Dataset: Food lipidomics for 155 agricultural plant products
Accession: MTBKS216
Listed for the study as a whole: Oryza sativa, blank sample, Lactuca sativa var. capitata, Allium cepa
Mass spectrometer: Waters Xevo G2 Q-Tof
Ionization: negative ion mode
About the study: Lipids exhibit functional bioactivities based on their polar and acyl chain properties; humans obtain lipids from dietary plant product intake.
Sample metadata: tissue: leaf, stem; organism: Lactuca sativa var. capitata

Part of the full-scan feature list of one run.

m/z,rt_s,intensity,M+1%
181.936,634,2.6e2,-
672.464,634,2.4e2,-
756.445,634,1.5e2,-
146.882,634,1.4e2,-
119.947,634,1.7e2,-
696.474,635,2.8e2,-
182.834,635,2.2e2,-
142.887,635,1.6e2,-
673.475,635,1.6e2,-
139.012,636,1.3e2,-
195.809,636,3.0e2,-
204.942,636,2.5e2,-
231.934,637,1.3e2,-
672.463,637,2.0e2,-
693.448,638,4.2e2,-
197.812,638,2.3e2,-
123.056,638,2.4e2,-
485.280,638,2.7e2,-
134.038,639,1.5e2,-
127.053,639,4.0e2,-
671.445,639,2.2e2,-
221.844,639,1.4e2,-
106.041,640,1.9e2,-
322.710,640,2.9e2,-
160.845,640,1.4e2,-
142.883,640,1.9e2,-
698.477,641,1.4e2,-
322.719,641,3.8e2,-
123.060,641,2.5e2,-
146.967,642,2.7e2,-
197.814,642,1.4e2,-
187.940,642,1.3e2,-
130.988,642,1.4e2,-
195.814,643,3.6e2,-
199.807,643,3.1e2,-
937.530,643,1.9e2,-
672.479,643,3.4e2,-
693.457,644,4.8e2,-
221.843,644,3.3e2,-
121.038,644,1.3e2,-
691.440,645,1.6e2,-
181.939,645,1.5e2,-
134.037,645,1.4e2,-
695.447,645,4.2e2,-
123.056,645,2.6e2,-
323.963,645,1.4e2,-
286.757,646,1.4e2,-
146.967,646,2.1e2,-
320.717,647,3.1e2,-
107.027,647,1.6e2,-
137.016,647,1.5e2,-
142.882,647,2.5e2,-
288.755,647,1.6e2,-
693.442,648,3.8e2,-
123.052,648,2.9e2,-
199.808,648,2.2e2,-
106.042,648,2.5e2,-
669.439,649,3.0e2,-
111.020,649,1.7e2,-
695.470,649,5.4e2,-
698.474,649,2.2e2,-
134.037,650,1.9e2,-
324.715,650,1.8e2,-
124.050,650,1.7e2,-
197.808,650,3.1e2,-
691.436,650,1.7e2,-
318.720,651,1.7e2,-
697.460,651,1.2e2,-
146.966,651,3.2e2,-
670.449,651,2.2e2,-
160.843,651,1.5e2,-
181.939,651,1.3e2,-
162.841,651,2.9e2,-
696.467,651,2.5e2,-
107.026,651,2.0e2,-
224.897,652,1.3e2,-
142.888,652,2.9e2,-
127.052,652,2.1e2,-
113.000,653,1.7e2,-
694.454,653,2.4e2,-
124.053,654,1.6e2,-
691.425,654,2.1e2,-
137.009,654,1.2e2,-
134.039,654,1.5e2,-
234.873,654,1.3e2,-
695.461,654,5.3e2,-
318.723,654,2.0e2,-
199.808,655,2.6e2,-
123.057,655,2.1e2,-
197.807,655,3.0e2,-
187.944,655,1.7e2,-
672.465,656,3.1e2,-
691.438,656,1.3e2,-
130.991,656,1.2e2,-
231.928,656,1.4e2,-
320.718,657,3.5e2,-
146.879,657,2.0e2,-
672.476,657,2.7e2,-
195.807,657,1.7e2,-
110.034,658,1.6e2,-
694.463,658,1.6e2,-
109.043,658,4.5e2,-
697.472,659,3.4e2,-
669.449,659,3.2e2,-
142.883,659,2.4e2,-
226.901,659,1.8e2,-
134.037,659,2.1e2,-
197.808,659,2.1e2,-
182.834,659,1.8e2,-
146.964,660,3.1e2,-
696.469,660,2.8e2,-
195.810,660,1.8e2,-
144.879,660,4.5e2,-
182.839,660,1.6e2,-
148.052,660,1.5e2,-
224.894,660,1.3e2,-
146.971,660,2.8e2,-
122.038,660,2.5e2,-
136.051,660,1.6e2,-
123.056,661,3.6e2,-
672.456,661,1.7e2,-
693.448,661,4.1e2,-
320.722,661,2.2e2,-
485.292,662,1.7e2,-
491.360,662,1.4e2,-
201.956,662,1.4e2,-
197.810,662,2.8e2,-
320.716,662,2.5e2,-
324.712,662,1.6e2,-
697.481,662,1.5e2,-
670.448,662,1.4e2,-
120.054,663,1.6e2,-
122.034,663,1.4e2,-
219.840,663,1.3e2,-
106.042,663,3.8e2,-
124.054,663,1.8e2,-
139.002,663,1.6e2,-
144.879,664,5.5e2,-
146.967,664,3.8e2,-
195.811,664,2.2e2,-
144.883,664,3.6e2,-
697.482,664,2.0e2,-
695.459,664,4.4e2,45
758.471,665,1.5e2,-
197.809,666,3.9e2,-
146.965,666,3.5e2,-
219.848,666,2.4e2,-
324.718,666,2.9e2,-
670.446,667,2.2e2,-
123.060,667,1.3e2,-
136.053,667,2.6e2,-
124.051,668,1.5e2,-
144.881,668,4.8e2,-
181.938,668,2.6e2,-
106.041,668,1.4e2,-
150.034,669,1.6e2,-
320.710,669,3.5e2,-
127.053,669,1.8e2,-
187.943,669,1.4e2,-
160.842,670,2.4e2,-
694.446,670,2.2e2,-
197.810,670,2.6e2,-
144.882,671,3.3e2,-
123.054,671,2.3e2,-
148.055,671,3.0e2,-
697.480,671,2.4e2,-
324.710,671,1.5e2,-
182.837,671,1.4e2,-
113.002,672,2.9e2,-
123.055,672,1.7e2,-
151.045,672,1.4e2,-
195.812,672,3.1e2,-
137.013,672,1.4e2,-
197.806,673,2.9e2,-
136.049,673,2.0e2,-
693.448,673,5.2e2,39
231.939,673,1.6e2,-
146.880,673,1.4e2,-
137.036,673,1.4e2,-
106.041,674,2.8e2,-
182.839,674,1.4e2,-
146.965,674,4.4e2,-
320.723,674,4.1e2,-
139.010,674,2.0e2,-
318.716,675,3.6e2,-
672.474,675,3.6e2,-
157.929,675,2.2e2,-
695.468,676,4.9e2,-
181.939,676,1.6e2,-
697.478,676,3.2e2,-
322.717,676,2.5e2,-
120.057,676,1.6e2,-
696.464,677,1.8e2,-
673.482,677,2.1e2,-
322.713,677,2.5e2,-
318.713,678,1.4e2,-
691.439,678,2.3e2,-
137.032,678,2.1e2,-
195.807,678,1.8e2,-
124.049,678,3.7e2,-
